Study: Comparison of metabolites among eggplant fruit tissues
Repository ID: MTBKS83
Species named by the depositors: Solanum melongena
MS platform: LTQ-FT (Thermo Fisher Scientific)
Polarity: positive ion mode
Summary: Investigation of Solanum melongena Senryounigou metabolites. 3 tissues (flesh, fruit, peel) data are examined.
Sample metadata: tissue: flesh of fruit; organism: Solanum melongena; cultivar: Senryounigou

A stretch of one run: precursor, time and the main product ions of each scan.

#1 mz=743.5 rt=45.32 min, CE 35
M/Z	I(rel) (%)
261.5	5
307.6	4
317.5	5
335.2	6
391.2	4
415.3	4
497.8	5
527.6	4
543.5	4
571.5	100
572.6	6
599.6	17
600.5	29
601.5	21
607.4	8
608.4	5
629.6	11
631.3	5
656.1	6
694.5	4
724.3	6
725.2	8

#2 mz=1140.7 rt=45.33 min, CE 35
M/Z	I(rel) (%)
1010.5	5
1011.5	2
1053.5	7
1081.7	100
1082.6	50
1083.7	25
1084.6	3
1111.5	3
1112.6	2
1121.7	36
1122.7	24
1123.8	10
1124.6	2

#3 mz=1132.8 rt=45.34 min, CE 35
M/Z	I(rel) (%)
665.3	2
1043.4	5
1083.6	2
1101.5	100
1102.4	5

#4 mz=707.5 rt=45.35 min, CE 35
M/Z	I(rel) (%)
317.3	3
577.6	3
593.6	2
595.5	100
596.5	25

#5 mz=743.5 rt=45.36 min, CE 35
M/Z	I(rel) (%)
281.2	4
317.3	4
335.5	8
373.4	5
391.3	3
443.9	4
527.5	4
571.5	100
598.8	5
599.5	22
600.5	34
601.4	8
602.8	9
607.4	7
645.9	6
646.7	8
655.9	21
666.8	3
693.6	8
694.5	9
725.1	12
725.8	3

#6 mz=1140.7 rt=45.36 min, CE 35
M/Z	I(rel) (%)
1010.5	5
1011.6	2
1053.5	4
1081.7	100
1082.7	51
1083.7	23
1084.8	3
1111.7	3
1112.7	2
1121.7	39
1122.7	21
1123.7	9
1124.7	3

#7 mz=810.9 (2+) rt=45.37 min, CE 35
M/Z	I(rel) (%)
658.4	3
665.9	14
666.7	6
680.1	57
681.1	14
722.4	12
723.2	10
727.6	3
736.7	100
737.6	21
787.8	12
788.6	8
793.0	6
994.5	4
1065.6	6
1066.6	4
1164.6	17
1165.6	11
1166.7	4
1221.6	8
1222.6	4
1223.5	3

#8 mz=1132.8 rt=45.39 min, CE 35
M/Z	I(rel) (%)
665.5	4
1043.5	4
1101.5	100
1102.4	4

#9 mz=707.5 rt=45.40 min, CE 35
M/Z	I(rel) (%)
543.3	3
577.7	2
593.6	2
595.5	100
596.6	19
689.4	2

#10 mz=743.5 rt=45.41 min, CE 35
M/Z	I(rel) (%)
261.2	6
311.4	5
335.6	7
353.5	3
429.3	4
469.5	4
527.3	4
562.6	5
570.5	6
571.5	100
572.4	4
599.6	17
600.5	42
601.5	21
631.8	5
648.2	7
690.7	6
693.9	6
713.1	3
724.6	10
725.5	37
728.5	6

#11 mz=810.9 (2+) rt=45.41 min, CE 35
M/Z	I(rel) (%)
666.1	20
667.0	5
679.9	28
680.5	37
681.6	5
722.6	18
727.7	4
736.6	100
737.5	17
738.2	4
788.2	19
789.1	5
793.5	6
994.4	3
1065.5	10
1066.6	4
1136.8	3
1164.6	16
1165.6	10
1166.6	4
1221.6	6
1222.5	5

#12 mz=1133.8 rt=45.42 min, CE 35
M/Z	I(rel) (%)
665.4	2
1043.5	3
1101.5	100
1102.5	39

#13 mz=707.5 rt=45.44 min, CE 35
M/Z	I(rel) (%)
577.8	2
593.4	2
595.5	100
596.5	21

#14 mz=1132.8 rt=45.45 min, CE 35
M/Z	I(rel) (%)
1043.6	3
1083.7	2
1101.4	100
1102.4	5

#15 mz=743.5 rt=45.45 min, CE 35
M/Z	I(rel) (%)
311.5	5
317.4	4
335.3	7
375.3	3
399.1	3
415.6	4
515.3	3
519.5	3
527.4	4
533.6	4
544.4	10
545.4	4
571.5	100
572.3	5
596.0	4
599.4	20
600.5	45
601.4	6
645.2	3
693.3	7
694.2	5
725.1	10

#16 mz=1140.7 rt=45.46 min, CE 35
M/Z	I(rel) (%)
1010.5	5
1011.7	2
1053.8	4
1054.8	2
1081.6	100
1082.6	51
1083.6	21
1084.7	6
1111.7	3
1121.7	41
1122.7	17
1123.7	6
1124.7	2

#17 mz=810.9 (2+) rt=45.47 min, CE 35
M/Z	I(rel) (%)
308.2	3
666.2	19
667.0	4
679.8	36
680.6	33
681.6	4
722.7	19
727.8	5
736.6	100
737.6	20
788.1	20
789.0	4
793.3	6
794.2	4
994.6	3
1065.5	10
1066.6	4
1164.6	18
1165.6	14
1166.8	4
1221.6	9
1222.5	4

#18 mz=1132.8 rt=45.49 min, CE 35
M/Z	I(rel) (%)
665.4	3
859.4	2
892.4	2
1043.4	4
1101.4	100
1102.5	4

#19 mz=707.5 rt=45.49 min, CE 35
M/Z	I(rel) (%)
317.3	5
335.5	3
521.3	3
595.4	100
596.6	23
613.6	2

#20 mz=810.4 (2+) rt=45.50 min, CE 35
M/Z	I(rel) (%)
666.2	33
667.2	5
680.1	100
680.9	8
681.6	10
722.7	27
723.7	5
727.8	9
736.4	87
737.1	94
737.9	7
788.1	21
793.2	18
794.0	5
994.6	7
1065.4	8
1066.4	8
1164.5	30
1165.6	20
1166.6	9
1221.6	16
1222.6	12

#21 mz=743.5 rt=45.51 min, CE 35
M/Z	I(rel) (%)
311.4	6
317.3	10
336.5	3
337.6	3
349.1	6
503.7	3
545.1	8
571.4	100
572.7	3
599.6	22
600.5	18
601.8	11
602.9	3
607.6	5
610.3	3
613.5	3
627.6	3
629.7	5
631.7	4
656.0	6
693.0	4
725.1	20

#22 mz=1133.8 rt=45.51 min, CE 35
M/Z	I(rel) (%)
665.2	2
1043.6	2
1100.9	5
1101.5	100
1102.5	47

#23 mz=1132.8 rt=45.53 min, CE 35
M/Z	I(rel) (%)
665.5	2
892.4	2
1043.3	4
1100.8	6
1101.5	100
1102.4	5

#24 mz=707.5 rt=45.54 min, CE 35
M/Z	I(rel) (%)
317.3	3
577.6	2
595.5	100
596.5	20

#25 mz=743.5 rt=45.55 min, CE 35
M/Z	I(rel) (%)
261.3	2
311.3	7
317.1	3
335.3	6
529.0	3
543.4	3
544.8	4
545.7	11
569.3	4
571.5	100
572.6	6
598.9	2
599.6	10
600.5	30
601.5	11
607.4	4
630.5	4
680.3	7
684.8	3
691.6	2
723.6	5
725.3	15

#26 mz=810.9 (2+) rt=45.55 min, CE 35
M/Z	I(rel) (%)
666.1	17
667.0	5
679.8	31
680.5	34
681.5	4
722.7	13
723.5	5
727.6	6
736.7	100
737.5	17
788.2	25
789.0	4
793.3	4
794.3	5
994.6	6
1065.5	11
1066.6	4
1164.5	19
1165.7	11
1166.7	4
1221.6	6
1222.7	6

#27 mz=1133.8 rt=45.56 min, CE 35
M/Z	I(rel) (%)
1043.6	3
1044.6	3
1101.5	100
1102.6	55

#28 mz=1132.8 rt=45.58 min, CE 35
M/Z	I(rel) (%)
665.3	3
1043.3	7
1101.5	100
1102.6	5

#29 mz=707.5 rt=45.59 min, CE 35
M/Z	I(rel) (%)
317.3	3
521.5	3
577.5	2
595.5	100
596.5	20
613.5	2

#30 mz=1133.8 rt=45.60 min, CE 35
M/Z	I(rel) (%)
665.5	2
1043.5	3
1044.5	2
1101.4	100
1102.5	50

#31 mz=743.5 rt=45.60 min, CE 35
M/Z	I(rel) (%)
311.3	9
335.4	7
391.3	8
415.2	5
449.4	3
544.2	5
559.1	5
571.5	100
572.8	9
574.4	5
595.2	3
599.6	16
600.5	25
601.6	8
629.0	6
629.6	7
645.8	3
653.6	4
708.4	3
725.2	8
726.8	4
728.5	5

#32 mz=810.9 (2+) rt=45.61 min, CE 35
M/Z	I(rel) (%)
666.2	17
667.1	5
680.1	64
680.9	11
681.6	5
722.7	19
723.5	5
728.1	4
736.6	100
737.6	13
788.2	19
789.0	4
793.1	8
794.2	5
994.5	4
1065.5	12
1066.5	4
1164.6	14
1165.5	10
1166.6	6
1221.6	8
1222.6	5

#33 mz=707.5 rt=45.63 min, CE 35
M/Z	I(rel) (%)
317.2	2
335.3	2
577.6	3
593.5	3
595.5	100
596.6	21

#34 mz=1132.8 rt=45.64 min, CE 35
M/Z	I(rel) (%)
665.5	2
1043.5	2
1083.5	3
1101.5	100
1102.7	5

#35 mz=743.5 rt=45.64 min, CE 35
M/Z	I(rel) (%)
237.2	2
315.4	10
317.3	5
335.4	10
338.9	3
395.4	10
415.1	5
515.5	5
571.6	100
572.6	10
595.4	3
599.5	14
600.6	31
601.5	7
608.4	3
635.3	3
656.9	7
684.2	5
693.3	2
693.9	7
710.6	3
725.5	22

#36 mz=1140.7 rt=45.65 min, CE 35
M/Z	I(rel) (%)
1010.6	4
1053.7	4
1054.8	2
1081.6	100
1082.7	55
1083.7	27
1084.7	4
1111.8	3
1121.7	36
1122.7	20
1123.8	4
1124.8	2

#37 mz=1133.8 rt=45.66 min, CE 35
M/Z	I(rel) (%)
1101.5	100
1102.5	45
1103.5	3

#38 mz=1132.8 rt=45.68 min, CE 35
M/Z	I(rel) (%)
665.3	3
892.4	2
1043.3	4
1083.7	3
1101.4	100
1102.4	5

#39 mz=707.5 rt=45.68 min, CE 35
M/Z	I(rel) (%)
317.3	2
335.3	2
521.4	4
544.5	2
595.5	100
596.5	19

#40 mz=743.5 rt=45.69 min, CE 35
M/Z	I(rel) (%)
237.3	3
307.4	3
311.3	5
317.3	3
335.5	5
337.4	2
382.5	2
545.7	6
571.5	100
572.8	7
599.5	10
600.4	21
601.2	4
601.9	3
607.5	3
611.0	2
629.5	5
631.9	2
675.2	2
684.7	3
688.4	2
725.3	19

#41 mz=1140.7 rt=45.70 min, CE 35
M/Z	I(rel) (%)
914.5	3
1010.6	7
1011.7	2
1053.7	4
1054.5	3
1081.7	100
1082.6	52
1083.7	23
1084.7	5
1111.6	2
1121.6	41
1122.7	23
1123.7	9
1124.7	3

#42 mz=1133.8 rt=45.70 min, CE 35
M/Z	I(rel) (%)
1043.4	2
1044.4	3
1101.5	100
1102.5	45

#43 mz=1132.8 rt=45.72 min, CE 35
M/Z	I(rel) (%)
665.4	2
1043.4	4
1101.5	100
1102.5	4

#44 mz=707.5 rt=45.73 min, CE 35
M/Z	I(rel) (%)
317.4	2
595.5	100
596.6	22

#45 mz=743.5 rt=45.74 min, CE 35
M/Z	I(rel) (%)
246.3	3
311.2	3
315.4	5
317.4	9
335.3	3
511.5	3
527.5	3
545.4	4
571.5	100
572.7	3
583.8	3
599.4	14
600.6	15
601.5	9
608.5	4
629.6	4
667.8	3
684.5	4
693.7	8
707.7	4
725.1	21
725.7	6

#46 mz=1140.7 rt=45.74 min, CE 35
M/Z	I(rel) (%)
914.7	2
1010.6	4
1011.7	3
1081.6	100
1082.7	49
1083.6	20
1084.8	6
1111.5	3
1112.8	2
1121.7	31
1122.7	18
1123.8	6
1124.7	3

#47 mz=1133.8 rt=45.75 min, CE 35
M/Z	I(rel) (%)
1043.4	4
1083.7	3
1101.5	100
1102.5	43

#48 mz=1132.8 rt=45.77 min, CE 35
M/Z	I(rel) (%)
665.4	4
1101.4	100
1102.5	4

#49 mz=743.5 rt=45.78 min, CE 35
M/Z	I(rel) (%)
273.5	3
311.2	3
317.2	4
335.3	11
527.3	3
571.5	100
572.6	7
573.7	3
599.6	13
600.6	17
601.5	5
607.3	10
627.5	3
629.8	3
631.0	5
632.0	3
656.4	5
694.1	2
695.3	7
724.0	4
724.7	5
725.4	19

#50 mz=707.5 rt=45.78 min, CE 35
M/Z	I(rel) (%)
317.4	4
335.2	2
577.6	3
593.4	3
595.5	100
596.6	24

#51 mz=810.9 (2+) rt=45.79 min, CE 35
M/Z	I(rel) (%)
308.4	5
666.1	29
680.1	94
681.0	15
722.4	14
723.2	15
727.7	7
736.4	100
737.1	98
738.1	7
787.9	23
788.7	16
793.4	14
794.5	5
994.6	6
1065.6	16
1066.5	9
1164.6	35
1165.6	20
1166.5	7
1221.5	18
1222.6	13

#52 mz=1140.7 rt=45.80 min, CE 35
M/Z	I(rel) (%)
914.6	2
1010.0	2
1010.7	5
1011.7	4
1053.6	3
1054.6	4
1080.9	11
1081.6	100
1082.7	69
1083.7	25
1084.7	6
1111.6	3
1121.7	43
1122.6	32
1123.6	9

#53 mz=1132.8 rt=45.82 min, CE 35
M/Z	I(rel) (%)
665.3	4
1043.5	4
1101.4	100
1102.4	6

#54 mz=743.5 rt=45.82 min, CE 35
M/Z	I(rel) (%)
243.3	3
311.4	10
335.2	3
390.7	3
415.3	4
504.5	3
511.8	3
571.5	100
599.0	3
599.7	4
600.5	12
601.5	11
603.1	3
606.5	4
609.4	5
630.7	3
655.6	5
693.2	10
693.8	3
697.2	3
725.2	15
727.9	8

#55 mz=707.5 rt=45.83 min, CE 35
M/Z	I(rel) (%)
317.5	3
577.7	3
593.6	4
595.5	100
596.6	27

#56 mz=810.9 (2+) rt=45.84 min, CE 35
M/Z	I(rel) (%)
308.3	5
439.3	4
666.1	24
667.0	4
680.1	58
681.1	13
722.6	19
723.6	6
727.9	7
736.6	100
737.6	17
788.1	18
789.2	4
793.6	10
994.4	4
1065.5	8
1066.6	4
1164.6	25
1165.6	10
1166.6	5
1221.7	10
1222.7	5

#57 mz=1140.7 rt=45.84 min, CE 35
M/Z	I(rel) (%)
1010.5	3
1011.6	3
1053.8	4
1054.7	2
1081.6	100
1082.7	55
1083.7	19
1084.8	6
1121.7	46
1122.6	23
1123.7	6
1124.8	3

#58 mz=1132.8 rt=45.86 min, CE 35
M/Z	I(rel) (%)
665.4	4
892.3	3
1043.4	2
1101.5	100
1102.5	5

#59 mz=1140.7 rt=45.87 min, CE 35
M/Z	I(rel) (%)
1010.6	5
1011.6	2
1053.8	4
1054.6	3
1081.7	100
1082.6	51
1083.6	22
1084.8	6
1111.7	5
1121.7	36
1122.7	21
1123.7	8
1124.8	3

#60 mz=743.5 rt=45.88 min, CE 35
M/Z	I(rel) (%)
243.2	5
261.4	4
283.4	3
311.3	6
315.4	2
317.3	6
335.3	5
353.2	2
385.5	3
419.3	3
571.5	100
572.3	9
573.6	2
599.6	11
600.5	22
601.5	8
641.5	7
693.4	11
725.2	17
726.1	2

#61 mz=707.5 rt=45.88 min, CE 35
M/Z	I(rel) (%)
317.4	3
577.6	3
593.5	2
595.5	100
596.5	29
689.3	3

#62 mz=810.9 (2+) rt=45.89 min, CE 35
M/Z	I(rel) (%)
308.3	4
538.4	4
666.1	15
679.9	36
680.6	36
722.7	12
723.5	4
727.8	7
736.6	100
737.6	21
787.8	8
788.7	6
793.2	10
794.2	6
994.6	5
1065.5	10
1066.7	3
1164.6	16
1165.7	10
1166.7	4
1221.7	7
1222.6	6

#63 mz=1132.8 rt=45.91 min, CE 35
M/Z	I(rel) (%)
665.4	2
1043.4	5
1101.5	100
1102.5	3
